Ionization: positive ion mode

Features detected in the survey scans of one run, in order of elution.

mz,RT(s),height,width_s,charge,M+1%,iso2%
558.499,859,1.3e1,3,-,-,-
182.970,860,9.3e1,12,-,-,-
496.480,860,2.9e1,3,-,-,-
110.017,860,2.1e1,3,-,-,-
143.966,861,7.3e1,14,-,-,-
538.547,861,2.8e1,6,-,-,-
115.969,861,2.6e1,3,-,-,-
467.449,861,1.7e1,4,-,-,-
270.103,862,6.1e1,13,-,-,-
140.996,862,6.0e1,5,-,-,-
630.592,862,1.8e1,7,-,-,-
614.547,862,1.7e1,4,-,-,-
399.313,862,4.9e1,5,-,-,-
987.547,862,4.4e1,4,-,-,-
594.587,863,2.9e1,7,-,-,-
183.967,863,2.7e1,4,-,-,-
534.550,863,1.8e1,5,-,-,-
466.274,863,6.8e1,10,-,-,-
540.207,863,6.2e1,6,-,-,-
141.003,864,5.4e1,4,-,-,-
546.519,864,2.1e1,5,-,-,-
100.962,864,9.1e0,4,-,-,-
618.571,864,2.3e1,3,-,-,-
491.261,864,2.2e1,3,-,-,-
582.601,864,1.9e1,5,-,-,-
291.626,865,2.4e1,4,-,-,-
154.973,865,2.2e1,8,-,-,-
587.534,865,1.3e1,4,-,-,-
527.240,865,4.8e1,6,-,-,-
536.536,865,3.1e1,3,-,-,-
1021.490,865,2.7e1,3,-,-,-
607.609,865,2.4e1,4,-,-,-
711.221,865,1.6e1,3,-,-,-
607.194,866,2.5e1,5,-,-,-
506.262,866,1.1e2,27,-,-,-
223.995,866,6.7e1,8,-,-,-
639.136,866,2.8e1,7,-,-,-
110.021,866,2.7e1,13,-,-,-
672.630,866,1.9e1,3,-,-,-
664.657,866,9.3e0,4,-,-,-
483.281,867,9.5e1,11,-,-,-
506.483,867,3.1e1,2,-,-,-
510.521,867,2.6e1,4,-,-,-
539.534,867,1.6e1,4,-,-,-
533.511,867,1.1e1,5,-,-,-
528.196,867,9.1e0,4,-,-,-
186.987,867,3.4e1,2,-,-,-
498.500,867,2.8e1,7,-,-,-
660.622,867,1.9e1,6,-,-,-
270.099,868,5.5e1,6,-,-,-
454.432,868,2.4e1,5,-,-,-
633.454,868,1.8e1,3,-,-,-
448.263,868,6.2e1,4,-,-,-
538.532,868,3.7e1,7,-,-,-
115.968,868,3.2e1,8,-,-,-
577.553,868,1.5e1,5,-,-,-
113.961,868,1.2e1,7,-,-,-
552.553,869,3.7e1,5,-,-,-
594.584,869,3.1e1,3,-,-,-
165.992,869,2.8e1,5,-,-,-
560.500,869,1.9e1,6,-,-,-
548.510,869,1.7e1,4,-,-,-
537.190,870,3.2e1,3,-,-,-
546.483,870,2.5e1,4,-,-,-
100.956,870,9.1e0,4,-,-,-
223.992,870,6.1e1,5,-,-,-
140.997,870,4.9e1,7,-,-,-
117.962,870,7.4e0,4,-,-,-
113.020,871,3.6e1,9,-,-,-
145.953,871,2.2e1,2,-,-,-
146.990,871,2.1e1,5,-,-,-
100.010,871,1.8e1,6,-,-,-
566.573,871,4.8e1,5,-,-,-
560.512,871,2.3e1,7,-,-,-
182.968,872,8.6e1,7,-,-,-
111.522,872,6.7e1,39,-,-,-
530.471,872,2.3e1,7,-,-,-
687.076,872,1.0e1,4,-,-,-
510.504,872,3.5e1,5,-,-,-
671.631,873,9.1e0,6,-,-,-
494.480,874,4.4e1,6,-,-,-
492.470,874,3.3e1,5,-,-,-
659.650,874,1.7e1,3,-,-,-
538.194,874,1.0e1,7,-,-,-
660.662,874,2.4e1,3,-,-,-
580.581,875,3.7e1,6,-,-,-
454.451,875,2.6e1,3,-,-,-
101.011,875,1.0e1,5,-,-,-
649.641,875,1.2e1,7,-,-,-
500.484,875,1.2e1,6,-,-,-
522.505,876,4.4e1,4,-,-,-
568.597,876,2.9e1,8,-,-,-
142.994,876,2.9e1,7,-,-,-
495.484,876,1.8e1,5,-,-,-
528.558,876,1.2e1,5,-,-,-
529.509,876,8.9e0,2,-,-,-
581.586,877,1.5e1,4,-,-,-
556.581,877,1.0e1,4,-,-,-
482.476,877,5.0e1,4,-,-,-
492.461,877,3.5e1,7,-,-,-
590.570,877,3.4e1,7,-,-,-
101.073,877,3.1e1,8,-,-,-
374.309,877,2.4e1,3,-,-,-
223.995,878,7.0e1,4,-,-,-
145.956,878,2.9e1,3,-,-,-
466.269,878,2.1e1,6,-,-,-
578.201,878,1.9e1,3,-,-,-
620.599,879,4.4e1,8,-,-,-
582.606,879,2.7e1,6,-,-,-
313.915,879,1.6e1,7,-,-,-
504.453,879,2.5e1,3,-,-,-
579.573,879,2.2e1,5,-,-,-
270.100,879,1.6e1,4,-,-,-
733.430,879,1.3e1,5,-,-,-
633.411,879,1.1e1,3,-,-,-
639.334,880,6.3e1,4,-,-,-
141.989,880,5.9e1,4,-,-,-
498.510,880,3.2e1,7,-,-,-
616.603,880,2.5e1,3,-,-,-
354.928,880,1.4e1,4,-,-,-
143.967,880,6.0e1,4,-,-,-
141.000,880,5.8e1,5,-,-,-
634.646,880,3.4e1,5,-,-,-
574.526,880,3.3e1,6,-,-,-
156.991,880,1.5e1,4,-,-,-
114.020,880,1.2e1,4,-,-,-
337.266,881,2.8e1,5,-,-,-
576.563,881,4.5e1,3,-,-,-
727.505,881,2.2e1,5,-,-,-
178.999,881,1.5e1,4,-,-,-
539.532,881,1.4e1,4,-,-,-
731.448,882,8.4e1,7,-,-,-
550.539,882,5.8e1,5,-,-,-
519.474,882,1.9e1,4,-,-,-
654.603,882,1.1e1,4,-,-,-
621.637,882,2.1e1,5,-,-,-
115.962,882,1.8e1,5,-,-,-
101.075,883,2.9e1,3,-,-,-
642.621,883,1.7e1,5,-,-,-
569.609,883,1.5e1,5,-,-,-
182.968,883,9.3e1,10,-,-,-
145.959,883,4.0e1,6,-,-,-
646.627,883,3.7e1,4,-,-,-
484.493,883,3.6e1,6,-,-,-
523.501,883,3.2e1,3,-,-,-
570.562,883,2.8e1,5,-,-,-
140.996,884,6.4e1,4,-,-,-
520.486,884,6.0e1,9,-,-,-
524.530,884,5.6e1,4,-,-,-
144.987,884,2.6e1,8,-,-,-
676.664,884,2.2e1,4,-,-,-
156.999,884,9.1e0,4,-,-,-
564.545,884,4.5e1,4,-,-,-
507.458,884,3.2e1,3,-,-,-
578.564,885,5.3e1,3,-,-,-
549.505,885,2.1e1,8,-,-,-
448.417,885,7.1e0,5,-,-,-
113.019,885,5.3e1,7,-,-,-
609.621,885,2.3e1,5,-,-,-
494.473,886,5.6e1,7,-,-,-
525.534,886,2.6e1,6,-,-,-
586.520,886,2.4e1,5,-,-,-
483.471,886,2.0e1,4,-,-,-
609.647,886,1.5e1,5,-,-,-
538.532,886,5.4e1,6,-,-,-
534.488,886,4.4e1,3,-,-,-
555.584,886,1.7e1,5,-,-,-
571.569,886,1.2e1,3,-,-,-
626.622,887,2.1e1,5,-,-,-
113.961,887,1.3e1,5,-,-,-
501.376,887,3.1e1,3,-,-,-
659.635,887,2.0e1,6,-,-,-
593.562,887,1.9e1,7,-,-,-
874.514,887,1.7e1,4,-,-,-
522.504,888,7.0e1,11,-,-,-
520.494,888,6.1e1,4,-,-,-
560.529,888,4.2e1,4,-,-,-
117.966,888,1.4e1,6,-,-,-
101.967,888,1.3e1,7,-,-,-
178.995,888,1.2e1,6,-,-,-
182.971,888,1.1e2,4,-,-,-
223.986,888,6.8e1,4,-,-,-
554.570,888,3.9e1,5,-,-,-
547.502,888,2.0e1,7,-,-,-
464.429,888,1.8e1,5,-,-,-
539.180,888,1.6e1,4,-,-,-
498.503,889,5.0e1,9,-,-,-
504.455,889,3.2e1,4,-,-,-
457.228,889,2.7e1,4,-,-,-
595.592,889,2.5e1,4,-,-,-
480.463,889,5.1e1,7,-,-,-
594.602,889,5.1e1,9,-,-,-
622.626,889,4.2e1,5,-,-,-
110.018,889,2.3e1,8,-,-,-
663.671,889,1.9e1,6,-,-,-
558.504,890,3.3e1,5,-,-,-
624.651,890,3.4e1,3,-,-,-
670.624,890,1.7e1,5,-,-,-
466.436,891,3.3e1,3,-,-,-
654.585,891,1.6e1,3,-,-,-
101.012,891,1.6e1,7,-,-,-
718.715,891,9.3e0,3,-,-,-
510.504,891,7.3e1,10,-,-,-
165.996,891,2.6e1,4,-,-,-
438.409,891,1.9e1,3,-,-,-
706.715,891,1.8e1,5,-,-,-
589.536,891,1.7e1,4,-,-,-
524.525,892,6.1e1,4,-,-,-
145.963,892,4.6e1,5,-,-,-
644.614,892,3.9e1,5,-,-,-
523.515,892,3.9e1,8,-,-,-
482.477,892,6.0e1,4,-,-,-
608.608,892,5.0e1,3,-,-,-
688.653,892,1.8e1,6,-,-,-
553.549,893,2.8e1,6,-,-,-
137.969,893,2.6e1,3,-,-,-
649.635,893,2.4e1,3,-,-,-
520.493,893,7.3e1,5,-,-,-
632.619,893,5.2e1,8,-,-,-
634.642,893,4.6e1,4,-,-,-
256.901,893,1.6e1,4,-,-,-
594.595,894,6.6e1,6,-,-,-
640.625,894,2.5e1,4,-,-,-
662.639,894,2.1e1,4,-,-,-
506.476,895,6.4e1,13,-,-,-
540.544,895,6.1e1,5,-,-,-
480.455,895,4.3e1,5,-,-,-
660.648,895,3.5e1,5,-,-,-
144.992,895,2.9e1,3,-,-,-
585.547,895,1.6e1,4,-,-,-
532.499,896,5.1e1,3,-,-,-
689.694,896,1.3e1,4,-,-,-
592.584,897,6.5e1,10,-,-,-
138.983,897,2.7e1,4,-,-,-
453.413,897,1.2e1,4,-,-,-
622.620,897,6.0e1,4,-,-,-
604.599,897,4.3e1,4,-,-,-
454.433,897,3.6e1,4,-,-,-
522.508,898,9.4e1,10,-,-,-
498.501,898,4.9e1,6,-,-,-
736.773,898,1.2e1,4,-,-,-
354.342,898,9.9e1,5,-,-,-
496.490,898,8.3e1,3,-,-,-
518.478,898,4.7e1,3,-,-,-
658.627,898,3.3e1,6,-,-,-
245.888,898,3.2e1,5,-,-,-
263.238,898,3.0e1,5,-,-,-
452.412,898,2.7e1,5,-,-,-
493.454,898,2.5e1,5,-,-,-
507.467,899,3.3e1,5,-,-,-
501.352,899,2.5e1,5,-,-,-
508.493,899,8.4e1,16,-,-,-
552.551,899,7.4e1,8,-,-,-
606.602,899,7.2e1,2,-,-,-
512.516,899,4.9e1,3,-,-,-
676.662,899,2.7e1,4,-,-,-
673.623,899,1.3e1,6,-,-,-
336.338,900,8.1e1,8,-,-,-
562.548,900,6.8e1,4,-,-,-
590.576,900,6.6e1,9,-,-,-
520.486,900,6.4e1,4,-,-,-
550.544,900,8.6e1,5,-,-,-
576.552,900,7.2e1,5,-,-,-
546.510,900,7.2e1,3,-,-,-
532.493,900,5.5e1,8,-,-,-
591.571,900,3.8e1,3,-,-,-
165.994,900,3.7e1,3,-,-,-
586.549,900,3.4e1,3,-,-,-
256.904,900,1.9e1,7,-,-,-
458.354,900,1.4e1,4,-,-,-
582.588,901,6.5e1,6,-,-,-
608.615,901,6.4e1,4,-,-,-
526.544,901,6.0e1,4,-,-,-
588.547,901,5.5e1,5,1,56,-
483.469,901,2.4e1,3,-,-,-
712.672,901,1.6e1,5,-,-,-
243.892,901,6.0e1,2,-,-,-
674.655,901,3.9e1,6,-,-,-
561.502,901,3.3e1,5,-,-,-
392.328,901,2.1e1,3,-,-,-
534.505,902,9.2e1,14,-,-,-
660.657,902,4.2e1,8,-,-,-
634.634,902,5.9e1,7,-,-,-
145.964,902,5.3e1,10,-,-,-
549.527,902,5.0e1,6,-,-,-
114.018,902,2.3e1,4,-,-,-
102.511,902,9.4e0,7,-,-,-
438.410,903,1.5e1,5,-,-,-
510.514,903,1.0e2,7,-,-,-
186.985,903,6.1e1,9,-,-,-
735.472,904,6.6e1,7,-,-,-
632.615,904,6.3e1,7,-,-,-
558.500,904,4.1e1,4,-,-,-
628.577,904,3.5e1,4,-,-,-
686.630,904,3.0e1,6,-,-,-
110.020,904,4.8e1,23,-,-,-
596.611,905,7.1e1,15,-,-,-
484.492,905,4.6e1,4,-,-,-
708.704,905,1.4e1,4,-,-,-
562.531,905,9.4e1,5,-,-,-
594.593,905,7.5e1,10,-,-,-
630.604,905,5.0e1,4,-,-,-
614.557,905,4.2e1,5,-,-,-
567.564,905,3.9e1,3,-,-,-
643.606,905,2.2e1,4,-,-,-
188.981,905,1.2e1,5,-,-,-
308.300,906,1.0e2,4,-,-,-
524.519,906,1.0e2,3,-,-,-
552.545,906,8.6e1,6,-,-,-
115.968,906,7.5e1,20,-,-,-
526.531,906,7.5e1,5,-,-,-
512.516,906,6.8e1,3,1,40,-
537.528,906,5.5e1,4,-,-,-
457.227,906,2.2e1,5,-,-,-
560.521,906,7.8e1,14,-,-,-
619.608,906,4.1e1,5,-,-,-
284.916,906,3.4e1,6,-,-,-
156.993,906,2.6e1,10,-,-,-
486.516,906,2.3e1,5,-,-,-
472.488,906,2.0e1,5,-,-,-
482.471,907,6.5e1,10,-,-,-
650.661,907,5.6e1,6,-,-,-
137.973,907,3.8e1,11,-,-,-
546.513,907,9.2e1,13,-,-,-
588.556,907,6.5e1,4,-,-,-
506.477,907,5.8e1,6,-,-,-
593.580,907,4.1e1,5,-,-,-
674.665,907,3.3e1,4,-,-,-
566.574,908,9.5e1,5,-,-,-
646.635,908,5.7e1,5,-,-,-
146.986,908,3.5e1,4,-,-,-
561.517,908,3.4e1,5,-,-,-
580.593,908,8.5e1,4,-,-,-
634.630,908,6.3e1,3,-,-,-
614.567,908,5.1e1,7,1,48,-
103.960,908,2.4e1,5,-,-,-
712.654,908,1.6e1,3,-,-,-
101.509,909,5.1e1,17,-,-,-
510.507,909,1.1e2,4,-,-,-
142.993,909,6.0e1,17,-,-,-
572.530,909,5.8e1,6,-,-,-
138.986,909,4.5e1,4,-,-,-
673.653,909,2.6e1,5,-,-,-
538.541,910,1.0e2,18,-,-,-
492.447,910,3.9e1,4,-,-,-
179.004,910,3.3e1,4,-,-,-
569.580,910,2.7e1,4,-,-,-
536.526,910,1.2e2,15,-,-,-
112.521,910,1.1e2,47,-,-,-
522.505,910,1.0e2,3,-,-,-
632.622,910,7.1e1,4,-,-,-
676.683,910,4.9e1,3,-,-,-
101.012,910,4.1e1,16,-,-,-
114.015,910,3.4e1,11,-,-,-
504.457,910,2.9e1,4,-,-,-
113.018,911,1.1e2,36,-,-,-
223.996,911,1.0e2,35,-,-,-
552.555,911,9.8e1,4,-,-,-
576.558,911,9.8e1,8,-,-,-
526.530,911,9.5e1,6,-,-,-
624.606,911,5.6e1,7,-,-,-
579.576,911,5.1e1,9,-,-,-
510.493,911,1.0e2,3,-,-,-
560.510,911,8.5e1,5,-,-,-
506.470,911,6.4e1,5,-,-,-
565.556,911,5.8e1,9,-,-,-
530.464,911,4.3e1,5,-,-,-
497.489,911,3.9e1,8,-,-,-
655.637,911,1.7e1,7,-,-,-
620.621,912,8.6e1,16,-,-,-
585.531,912,1.8e1,5,-,-,-
548.524,912,1.1e2,17,-,-,-
582.603,912,7.6e1,9,-,-,-
539.526,912,4.8e1,5,-,-,-
507.476,912,3.9e1,4,-,-,-
117.967,912,3.7e1,3,-,-,-
497.501,912,3.2e1,5,-,-,-
100.961,912,2.5e1,7,-,-,-
185.992,912,1.5e1,5,-,-,-
562.533,913,9.8e1,4,-,-,-
644.626,913,5.7e1,6,-,-,-
572.520,913,5.4e1,5,-,-,-
525.535,913,4.9e1,6,-,-,-
558.511,913,4.4e1,11,-,-,-
666.639,913,3.8e1,5,-,-,-
338.354,913,2.0e1,3,-,-,-
574.544,913,7.8e1,6,-,-,-
482.480,913,7.2e1,4,1,34,-
595.587,913,5.7e1,4,-,-,-
607.610,913,5.3e1,5,-,-,-
605.592,913,4.7e1,5,-,-,-
146.981,913,4.0e1,7,-,-,-
511.501,913,3.7e1,7,-,-,-
113.516,913,1.9e1,5,-,-,-
603.581,914,4.3e1,4,-,-,-
642.594,914,3.8e1,4,-,-,-
714.684,914,2.2e1,5,-,-,-
589.251,915,1.1e2,4,-,-,-
622.630,915,9.7e1,5,-,-,-
606.605,915,9.6e1,6,-,-,-
